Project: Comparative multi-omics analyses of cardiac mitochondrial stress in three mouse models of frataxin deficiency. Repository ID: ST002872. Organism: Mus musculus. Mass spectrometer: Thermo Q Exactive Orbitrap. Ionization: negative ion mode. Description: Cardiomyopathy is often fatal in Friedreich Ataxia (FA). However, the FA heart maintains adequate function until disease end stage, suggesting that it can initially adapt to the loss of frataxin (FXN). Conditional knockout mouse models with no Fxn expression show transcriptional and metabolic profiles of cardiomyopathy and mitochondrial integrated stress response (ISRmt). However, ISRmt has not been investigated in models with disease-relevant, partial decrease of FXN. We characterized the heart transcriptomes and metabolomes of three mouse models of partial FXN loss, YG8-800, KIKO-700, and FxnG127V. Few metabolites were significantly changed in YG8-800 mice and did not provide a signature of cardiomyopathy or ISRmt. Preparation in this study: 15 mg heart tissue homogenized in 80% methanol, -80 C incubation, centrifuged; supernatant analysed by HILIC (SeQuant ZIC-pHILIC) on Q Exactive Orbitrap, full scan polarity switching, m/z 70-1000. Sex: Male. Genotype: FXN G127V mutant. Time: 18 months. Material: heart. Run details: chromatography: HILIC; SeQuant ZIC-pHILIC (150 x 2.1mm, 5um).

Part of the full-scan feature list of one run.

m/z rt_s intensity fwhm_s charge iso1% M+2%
118.969 323 8.0e4 39 - - -
392.088 323 5.4e4 15 - - -
288.072 323 2.2e4 11 - - -
168.005 323 1.9e4 27 - - -
329.064 323 1.8e4 14 - - -
293.176 323 1.7e4 39 - - -
167.021 323 1.5e4 42 - - -
156.991 324 8.9e4 317 - - -
384.152 324 5.4e4 11 - - -
107.036 324 4.7e4 14 - - -
137.986 324 4.0e4 20 - - -
309.096 324 3.8e4 15 - - -
329.118 324 3.7e4 15 - - -
445.147 324 3.5e4 12 - - -
424.078 324 3.0e4 12 - - -
370.075 324 2.8e4 11 - - -
349.096 324 2.0e4 17 - - -
380.082 324 2.0e4 16 - - -
119.025 324 1.9e4 101 - - -
209.969 324 1.9e4 11 - - -
75.518 324 1.7e4 12 - - -
222.937 324 1.4e4 50 - - -
389.291 324 1.3e4 10 - - -
326.126 325 1.0e5 17 - - -
408.101 325 9.8e4 17 1 29 -
150.001 325 8.2e4 10 - - -
430.095 325 5.1e4 20 - - -
110.001 325 4.1e4 123 - - -
137.967 325 2.7e4 37 - - -
326.142 325 2.2e4 11 - - -
188.035 325 2.1e4 197 - - -
506.081 325 1.6e4 15 - - -
409.117 325 1.5e4 10 - - -
183.066 325 1.4e4 10 - - -
271.105 325 1.2e4 12 - - -
201.113 326 3.8e4 22 - - -
541.172 326 2.4e4 22 - - -
366.014 326 1.9e4 19 - - -
125.900 326 1.9e4 12 - - -
359.145 326 1.8e4 14 - - -
152.071 326 1.8e4 126 - - -
216.087 326 1.7e4 44 - - -
225.994 326 1.6e4 19 - - -
213.186 326 1.5e4 49 - - -
108.020 326 1.4e4 50 - - -
193.062 326 1.3e4 66 - - -
195.029 326 1.3e4 9 - - -
154.034 326 1.2e4 26 - - -
219.977 328 5.6e4 71 - - -
274.962 328 4.4e4 48 - - -
301.981 328 2.6e4 44 - - -
206.046 328 1.3e4 36 - - -
143.991 329 1.0e5 52 - - -
204.000 329 3.3e4 54 - - -
177.047 329 1.6e4 28 - - -
141.067 329 1.4e4 15 - - -
280.978 329 1.4e4 14 - - -
192.958 330 1.0e5 111 - - -
109.007 330 3.2e4 77 - - -
133.992 330 2.2e4 13 - - -
300.009 330 1.6e4 28 - - -
185.045 330 1.5e4 34 - - -
209.057 330 1.4e4 25 - - -
157.033 330 1.3e4 21 - - -
206.067 330 1.2e4 12 - - -
210.044 331 2.9e4 11 - - -
305.023 331 2.9e4 46 - - -
128.039 331 2.1e4 149 - - -
150.001 333 8.6e4 152 - - -
197.042 333 6.3e4 15 - - -
218.049 333 2.1e4 14 - - -
276.958 333 1.9e4 23 - - -
157.025 333 1.8e4 159 - - -
149.988 334 5.6e4 11 - - -
182.023 334 3.4e4 14 - - -
258.984 334 2.9e4 40 - - -
286.003 334 1.9e4 56 - - -
463.012 334 1.7e4 30 - - -
202.029 334 1.4e4 8 - - -
131.054 334 1.4e4 22 - - -
217.014 334 1.3e4 14 - - -
170.024 335 4.4e4 15 - - -
119.031 335 1.2e4 16 - - -
181.050 335 1.1e4 17 - - -
146.046 336 8.7e4 21 - - -
310.114 336 3.7e4 16 - - -
149.010 336 3.1e4 182 - - -
112.988 336 2.1e4 37 - - -
191.035 336 1.7e4 151 - - -
125.900 336 1.7e4 10 - - -
109.009 336 1.3e4 12 - - -
150.003 338 1.9e4 90 - - -
151.021 338 1.2e4 14 - - -
183.077 338 1.1e4 12 - - -
188.072 339 3.8e4 14 - - -
141.023 339 1.7e4 21 - - -
125.061 339 1.1e4 24 - - -
340.987 340 1.8e4 31 - - -
115.023 340 1.4e4 91 - - -
356.965 342 2.3e4 35 - - -
177.048 342 1.8e4 59 - - -
178.072 342 1.4e4 12 - - -
150.948 342 1.4e4 21 - - -
260.981 342 1.3e4 26 - - -
187.015 342 1.3e4 23 - - -
214.049 342 1.2e4 12 - - -
181.009 344 4.9e4 31 - - -
202.029 344 2.7e4 16 - - -
194.049 344 2.3e4 20 - - -
112.047 344 2.1e4 17 - - -
125.044 344 1.4e4 12 - - -
186.113 346 3.5e4 16 - - -
178.087 346 3.5e4 18 - - -
140.071 346 1.4e4 25 - - -
174.023 347 1.7e4 12 - - -
144.045 347 1.5e4 59 - - -
183.006 347 1.4e4 14 - - -
329.099 347 1.2e4 5 - - -
150.044 348 1.4e4 11 - - -
125.900 350 2.0e4 27 - - -
118.030 350 1.3e4 10 - - -
173.118 350 1.3e4 22 - - -
305.054 350 1.3e4 9 - - -
146.028 351 3.3e4 14 - - -
112.048 351 2.0e4 124 - - -
338.998 351 1.9e4 25 - - -
108.974 351 1.5e4 71 - - -
154.037 351 1.2e4 25 - - -
176.039 352 6.5e4 17 - - -
447.034 352 1.9e4 22 - - -
145.070 352 1.4e4 12 - - -
383.983 352 1.3e4 17 - - -
417.322 352 1.3e4 32 - - -
284.030 354 1.4e4 25 - - -
277.144 354 1.2e4 13 - - -
170.833 355 2.5e4 39 - - -
155.010 355 1.5e4 29 - - -
232.046 355 1.4e4 22 - - -
128.018 355 1.3e4 23 - - -
145.062 355 1.2e4 36 - - -
199.072 355 1.2e4 10 - - -
190.072 356 1.7e4 17 - - -
147.946 356 1.2e4 12 - - -
106.041 357 1.5e4 26 - - -
138.028 357 1.5e4 19 - - -
83.014 357 1.2e4 22 - - -
168.836 359 1.6e4 27 - - -
151.008 359 1.3e4 30 - - -
148.061 360 1.1e5 27 - - -
149.988 360 6.4e4 55 - - -
109.001 360 3.7e4 35 - - -
147.066 360 2.6e4 27 - - -
128.030 360 2.1e4 38 - - -
125.900 360 1.8e4 9 - - -
203.029 360 1.4e4 34 - - -
281.248 360 1.4e4 8 - - -
119.976 360 1.2e4 17 - - -
141.092 360 1.2e4 16 - - -
144.103 361 3.4e4 26 - - -
429.050 361 2.5e4 31 - - -
181.050 361 1.5e4 21 - - -
202.108 361 1.3e4 9 - - -
186.041 361 1.3e4 50 - - -
127.034 361 1.3e4 25 - - -
158.118 363 2.4e4 15 - - -
383.024 363 2.4e4 17 - - -
216.124 363 1.8e4 14 - - -
166.025 363 1.7e4 72 - - -
341.039 363 1.5e4 14 - - -
132.038 363 1.5e4 58 - - -
344.073 363 1.5e4 13 - - -
132.868 363 1.4e4 9 - - -
269.212 363 1.2e4 13 - - -
200.056 364 5.1e4 19 - - -
401.051 364 3.3e4 18 - - -
243.052 364 2.6e4 13 - - -
172.134 364 1.9e4 9 - - -
264.145 364 1.7e4 17 - - -
116.043 364 1.4e4 45 - - -
194.988 364 1.2e4 6 - - -
114.936 365 7.3e4 161 - - -
301.021 365 5.1e4 15 - - -
378.061 365 4.7e4 13 - - -
385.074 365 3.5e4 17 - - -
244.059 365 3.4e4 13 - - -
279.026 365 1.6e4 10 - - -
120.066 365 1.3e4 17 - - -
131.054 365 1.2e4 13 - - -
407.068 366 5.2e4 15 - - -
487.131 366 4.7e4 10 - - -
299.161 366 3.3e4 17 - - -
483.055 366 2.4e4 18 - - -
149.036 366 1.8e4 150 - - -
219.014 366 1.7e4 22 - - -
160.040 366 1.7e4 44 - - -
104.043 366 1.6e4 30 - - -
124.015 366 1.5e4 45 - - -
410.043 366 1.4e4 10 - - -
112.055 366 1.4e4 6 - - -
280.036 366 1.4e4 10 - - -
509.113 366 1.4e4 8 - - -
345.030 366 1.3e4 13 - - -
289.068 368 4.5e4 17 - - -
328.040 368 3.4e4 17 - - -
407.055 368 2.9e4 15 - - -
180.033 368 2.8e4 14 - - -
347.047 368 1.9e4 18 - - -
118.030 368 1.5e4 13 - - -
306.076 368 1.5e4 15 - - -
205.025 368 1.4e4 63 - - -
136.051 368 1.3e4 14 - - -
217.014 368 1.3e4 50 - - -
269.248 368 1.2e4 36 - - -
228.051 369 3.9e4 15 - - -
303.018 369 1.4e4 11 - - -
106.041 369 1.4e4 33 - - -
360.998 370 1.5e4 13 - - -
141.067 370 1.4e4 37 - - -
117.075 370 1.2e4 8 - - -
135.056 370 1.2e4 9 - - -
109.001 371 3.6e4 39 - - -
114.030 371 1.8e4 151 - - -
143.054 371 1.6e4 80 - - -
152.071 371 1.6e4 81 - - -
145.025 371 1.5e4 20 - - -
138.039 371 1.3e4 9 - - -
263.117 373 4.2e4 13 - - -
168.066 373 3.2e4 23 - - -
195.087 373 2.4e4 15 - - -
112.988 373 2.2e4 17 - - -
213.124 374 1.1e5 15 - - -
245.077 374 2.8e4 15 - - -
234.976 374 1.7e4 145 - - -
183.066 374 1.1e4 15 - - -
112.012 374 1.1e4 8 - - -
202.029 375 2.5e4 13 - - -
125.047 375 1.7e4 63 - - -
162.077 375 1.5e4 17 - - -
145.062 375 1.3e4 23 - - -
112.988 377 2.5e4 14 - - -
281.054 377 1.5e4 10 - - -
308.073 377 1.3e4 5 - - -
148.906 378 3.9e4 26 - - -
379.100 378 1.9e4 8 - - -
146.908 379 6.6e4 24 - - -
183.041 379 1.2e4 35 - - -
293.176 380 1.1e4 18 - - -
160.040 382 1.8e4 109 - - -
277.144 382 1.4e4 22 - - -
118.059 382 1.3e4 28 - - -
232.999 382 1.2e4 12 - - -
125.061 382 1.2e4 13 - - -
136.028 383 5.7e4 15 - - -
171.008 383 5.6e4 15 - - -
277.043 383 3.1e4 15 - - -
183.006 383 2.0e4 19 - - -
173.005 383 1.8e4 13 - - -
293.052 384 1.1e5 12 - - -
293.020 384 6.5e4 17 - - -
194.987 384 4.6e4 15 - - -
375.054 384 3.1e4 10 - - -
397.005 384 2.4e4 16 - - -
194.049 384 2.1e4 9 - - -
157.013 384 1.9e4 19 - - -
296.974 384 1.6e4 13 - - -
128.031 384 1.5e4 18 - - -
167.021 384 1.5e4 36 - - -
109.009 384 1.4e4 36 - - -
301.056 384 1.4e4 26 - - -
299.037 385 9.6e4 17 - - -
375.023 385 6.8e4 16 - - -
359.046 385 5.3e4 16 - - -
321.019 385 4.2e4 16 - - -
274.993 385 4.1e4 15 - - -
381.027 385 2.3e4 16 - - -
451.041 385 1.7e4 9 - - -
276.990 385 1.6e4 6 - - -
152.012 385 1.5e4 72 - - -
213.186 385 1.3e4 40 - - -
250.948 385 1.2e4 10 - - -
136.891 387 7.5e4 26 - - -
109.001 387 3.5e4 27 - - -
162.982 387 1.3e4 22 - - -
76.012 387 1.2e4 39 - - -
166.062 387 1.2e4 15 - - -
173.057 387 1.1e4 13 - - -
109.008 388 3.6e4 147 - - -
190.072 388 2.3e4 17 - - -
244.985 388 1.7e4 104 - - -
109.034 388 1.6e4 59 - - -
132.900 388 1.5e4 12 - - -
151.021 388 1.2e4 14 - - -
185.154 389 1.4e4 28 - - -
173.118 389 1.3e4 22 - - -
209.057 389 1.3e4 22 - - -
435.031 389 1.2e4 12 - - -
284.030 391 2.0e4 45 - - -
144.038 391 1.6e4 151 - - -
94.925 391 1.5e4 19 - - -
141.092 391 1.2e4 8 - - -
98.967 392 6.3e4 23 - - -
421.001 392 1.3e4 12 - - -
130.060 392 1.3e4 22 - - -
88.012 392 1.2e4 21 - - -
283.082 393 3.4e4 13 - - -
135.895 393 2.6e4 26 - - -
236.992 393 2.1e4 50 - - -
177.048 393 1.9e4 50 - - -
125.900 393 1.7e4 19 - - -
209.989 393 1.7e4 49 - - -
170.833 395 4.8e4 27 - - -
256.996 395 3.6e4 35 - - -
441.017 395 3.4e4 25 - - -
109.001 395 2.8e4 10 - - -
285.026 395 2.1e4 78 - - -
338.998 395 2.0e4 46 - - -
263.012 395 1.9e4 22 - - -
132.868 395 1.7e4 12 - - -
199.097 395 1.2e4 26 - - -
157.033 395 1.2e4 10 - - -
99.006 396 9.8e4 145 - - -
381.009 396 7.3e4 27 - - -
176.981 396 5.8e4 115 - - -
365.031 396 5.6e4 21 - - -
246.981 396 2.7e4 28 - - -
447.034 396 2.3e4 21 - - -
241.035 396 1.3e4 38 - - -
168.836 397 3.0e4 27 - - -
456.995 397 2.7e4 19 - - -
172.830 397 2.6e4 28 - - -
463.012 397 2.6e4 27 - - -
204.066 397 2.4e4 28 - - -
356.965 397 2.2e4 19 - - -
162.023 397 2.1e4 13 - - -
226.083 397 2.0e4 12 - - -
300.009 397 1.8e4 45 - - -
204.970 397 1.6e4 26 - - -
144.992 397 1.4e4 14 - - -
523.020 399 2.0e4 18 - - -
205.025 399 1.2e4 25 - - -
229.048 400 1.3e5 16 1 10 32
109.001 400 3.6e4 39 - - -
228.064 400 1.5e4 13 - - -
109.009 400 1.4e4 8 - - -
343.037 400 1.4e4 18 - - -
145.062 400 1.3e4 12 - - -
135.056 400 1.3e4 44 - - -
108.020 400 1.3e4 27 - - -
232.046 400 1.3e4 30 - - -
252.109 400 1.3e4 12 - - -
149.988 401 5.8e4 47 - - -
193.072 402 1.2e5 17 - - -
125.900 402 1.8e4 16 - - -
301.980 402 1.7e4 26 - - -
116.043 402 1.6e4 97 - - -
286.003 402 1.5e4 15 - - -
150.948 402 1.4e4 26 - - -
189.040 402 1.2e4 19 - - -
177.048 404 1.7e4 26 - - -
140.072 404 1.4e4 60 - - -
166.993 404 1.4e4 91 - - -
277.144 404 1.3e4 17 - - -
199.134 404 1.2e4 8 - - -
103.043 404 1.1e4 5 - - -
404.064 405 3.9e4 12 - - -
186.041 405 1.4e4 28 - - -
486.067 406 1.9e4 8 - - -
125.007 406 1.2e4 10 - - -
246.074 408 9.4e4 17 1 13 -
388.086 408 3.0e4 10 - - -
216.088 408 1.7e4 51 - - -
145.041 408 1.6e4 80 - - -
147.045 409 6.8e4 15 - - -
306.083 409 5.1e4 13 - - -
322.061 409 5.1e4 13 - - -
222.030 409 1.9e4 13 - - -
470.089 409 1.6e4 8 - - -
139.023 409 1.6e4 117 - - -
147.946 409 1.3e4 11 - - -
83.014 409 1.2e4 11 - - -
249.049 410 4.1e4 15 - - -
137.010 410 2.3e4 199 - - -
162.077 410 1.6e4 44 - - -
269.026 410 1.5e4 9 - - -
183.077 410 1.3e4 17 - - -
103.004 411 2.5e4 37 - - -
164.064 411 2.5e4 17 - - -
101.981 411 1.5e4 28 - - -
200.056 411 1.4e4 41 - - -
181.050 411 1.4e4 31 - - -
144.045 413 1.7e4 93 - - -
199.097 413 1.2e4 9 - - -
138.031 414 4.9e4 162 - - -
163.018 414 3.0e4 13 - - -
130.080 414 1.9e4 13 - - -
108.997 414 1.2e4 11 - - -
201.088 415 3.9e4 14 - - -
125.900 415 2.4e4 16 - - -
293.066 415 1.8e4 6 - - -
142.996 415 1.8e4 24 - - -
